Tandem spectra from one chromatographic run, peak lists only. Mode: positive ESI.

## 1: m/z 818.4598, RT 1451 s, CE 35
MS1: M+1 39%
474.2631 999
644.4564 212
799.5251 118
769.2585 115
742.1036 82
801.2438 62
713.2250 58
604.4633 55
800.5319 54

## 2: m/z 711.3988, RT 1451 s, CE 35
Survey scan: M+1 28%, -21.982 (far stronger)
367.3325 999
350.2831 121

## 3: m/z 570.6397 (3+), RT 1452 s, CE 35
734.2844 999
512.9800 761
647.2441 376
521.5272 310
725.2542 304
509.6467 154
522.4663 138
507.1602 133
244.2080 116
726.0801 96
735.2360 88
648.1252 75
513.9402 69
559.2958 55

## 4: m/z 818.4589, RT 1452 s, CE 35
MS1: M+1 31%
474.3508 999
799.6049 112
516.2153 101
742.4446 97
644.5568 85
246.2862 77
696.3824 67
670.5457 55
755.4219 54
712.3912 49
671.5347 48
438.2249 48
719.8513 47
558.3604 40

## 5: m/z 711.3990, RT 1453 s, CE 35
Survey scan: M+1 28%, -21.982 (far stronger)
367.2697 999
350.2341 91

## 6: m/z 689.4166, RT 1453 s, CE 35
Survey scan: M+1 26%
345.2310 999
346.2796 819
347.1401 314
672.3367 107
214.0959 98
213.1097 82
517.4748 49
679.9171 46
669.8361 41
246.1378 40

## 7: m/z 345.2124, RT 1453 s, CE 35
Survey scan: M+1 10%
214.0522 999
215.1133 821
213.0327 691
132.9682 224
186.0601 157
185.0715 145
134.0096 93
135.0489 65
339.2622 56
187.1020 49
329.2827 42

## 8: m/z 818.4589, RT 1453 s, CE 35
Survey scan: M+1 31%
474.1367 999
751.1469 211
475.2151 178
801.3868 164
691.6336 145
802.2985 121
333.2640 120
367.4443 107
439.0252 95
344.9612 69

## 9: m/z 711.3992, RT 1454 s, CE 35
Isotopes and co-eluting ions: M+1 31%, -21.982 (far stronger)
367.2589 999
350.3019 94

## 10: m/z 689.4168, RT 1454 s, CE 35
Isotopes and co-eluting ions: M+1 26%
346.3322 999
345.1979 871
517.3148 840
347.2265 468
673.3812 317
545.3923 290
682.9843 231
674.0513 175
642.5269 170
537.5169 117
260.0030 95
446.2106 90
617.9647 87
303.1330 87

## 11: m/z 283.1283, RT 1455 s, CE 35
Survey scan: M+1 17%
182.0782 999
265.0799 995
237.1259 449

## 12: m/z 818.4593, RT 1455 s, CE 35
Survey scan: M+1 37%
474.3559 999
475.1866 520
516.1658 167
801.4149 162
802.3226 161
646.9423 148
345.2697 132
627.5356 116
605.2087 84
541.2930 71

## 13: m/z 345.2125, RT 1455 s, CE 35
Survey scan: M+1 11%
214.0257 999
215.0120 732
213.0086 625
132.9297 202
185.1004 125
186.1084 123
133.9890 99
134.9632 73
187.1219 65
338.1968 52
329.1616 46

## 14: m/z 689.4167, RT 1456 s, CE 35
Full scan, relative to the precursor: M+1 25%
345.1546 999
346.1979 971
347.2409 434
544.4345 320
517.5418 265
545.3830 250
673.6602 172
608.8862 120
639.4850 98
464.4489 84
416.4608 79
554.3207 74
523.4332 73
542.6815 67

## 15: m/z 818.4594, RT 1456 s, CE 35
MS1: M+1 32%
474.3201 999
345.3594 176
801.3135 156
246.1936 151
696.6304 94
645.7321 85
644.4360 72
538.0032 68
475.4159 65

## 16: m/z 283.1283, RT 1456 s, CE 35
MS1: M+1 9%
182.0009 999
265.0796 998
237.2125 368

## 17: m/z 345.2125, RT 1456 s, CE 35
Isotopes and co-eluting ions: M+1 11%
214.0170 999
215.0030 884
213.0166 760
132.9844 207
185.0665 127
186.1305 117
133.9622 105
135.0608 92
187.0972 57
329.3323 55
339.2740 42

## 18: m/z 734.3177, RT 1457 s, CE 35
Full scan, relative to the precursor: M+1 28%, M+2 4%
588.2617 999
589.2359 927
571.2693 666
570.2066 580
717.3949 239
475.2061 181
553.2617 167
716.3767 150
552.2360 138
457.1002 134
358.1445 120
458.1417 107
699.3735 106
476.3204 97

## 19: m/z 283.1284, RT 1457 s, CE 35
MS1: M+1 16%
265.1384 999
181.9968 932
237.1783 445

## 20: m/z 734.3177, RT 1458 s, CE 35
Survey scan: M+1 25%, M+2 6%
589.2514 999
588.2438 930
571.3837 591
570.2927 528
717.3749 211
553.3320 174
457.0717 152
475.2402 133
552.4097 124
458.1348 122
716.3138 110
560.3185 107
699.3166 96
504.3193 87

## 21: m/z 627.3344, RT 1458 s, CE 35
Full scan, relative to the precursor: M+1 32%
345.2958 999
385.3380 497
609.5513 431
391.3927 384
568.9033 336
344.6949 315
546.2797 287
599.7512 271
589.1901 222
216.7831 215
514.7673 175
578.2810 164
618.0016 158
386.4711 156

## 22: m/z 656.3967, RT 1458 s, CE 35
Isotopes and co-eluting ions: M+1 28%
312.2477 999
638.7189 51
197.0842 41

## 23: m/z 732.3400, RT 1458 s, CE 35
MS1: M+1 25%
480.2120 999
498.2524 772
516.3074 555
462.2392 494
696.3493 455
714.3714 395
310.1149 210
678.4166 195
713.7426 73
436.3213 41

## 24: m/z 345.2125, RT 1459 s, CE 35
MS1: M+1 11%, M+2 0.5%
213.0316 999
132.9479 169
185.0231 128

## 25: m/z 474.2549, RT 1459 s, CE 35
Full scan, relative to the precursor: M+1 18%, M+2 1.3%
246.0871 999
457.2177 943
343.0840 633
342.0898 601
247.1824 514
456.2118 468
325.1744 271
229.1168 268
324.0565 191
230.0852 180
458.2591 158
439.1673 153
440.2412 139
228.2503 61

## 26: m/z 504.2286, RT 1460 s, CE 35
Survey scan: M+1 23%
353.1450 999
486.1783 681
262.0893 351
371.2496 166
245.1056 102
468.2048 76
244.1802 73
469.2529 58

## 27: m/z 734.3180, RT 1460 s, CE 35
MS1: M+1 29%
588.2547 999
589.2588 897
571.2182 651
570.2756 546
717.3741 161
475.1713 152
457.1631 136
553.3200 134
552.2260 127
358.1681 108
476.2522 104
458.2100 103
346.1562 93
716.3391 92

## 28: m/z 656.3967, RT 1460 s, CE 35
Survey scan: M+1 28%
312.2472 999
638.2697 70

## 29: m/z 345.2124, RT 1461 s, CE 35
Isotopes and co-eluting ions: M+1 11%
213.0013 999
132.9495 157
185.1478 119

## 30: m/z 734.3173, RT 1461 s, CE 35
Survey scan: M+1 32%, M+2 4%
588.2584 999
570.3105 696
552.3145 179
457.1654 176
475.1779 159
716.3727 129
560.2840 124
358.1981 93
346.2224 67
504.3392 56
441.2846 52
698.4237 42

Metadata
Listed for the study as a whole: food metagenome, blank sample
Mass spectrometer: LTQ-FT (Thermo Fisher Scientific)
Run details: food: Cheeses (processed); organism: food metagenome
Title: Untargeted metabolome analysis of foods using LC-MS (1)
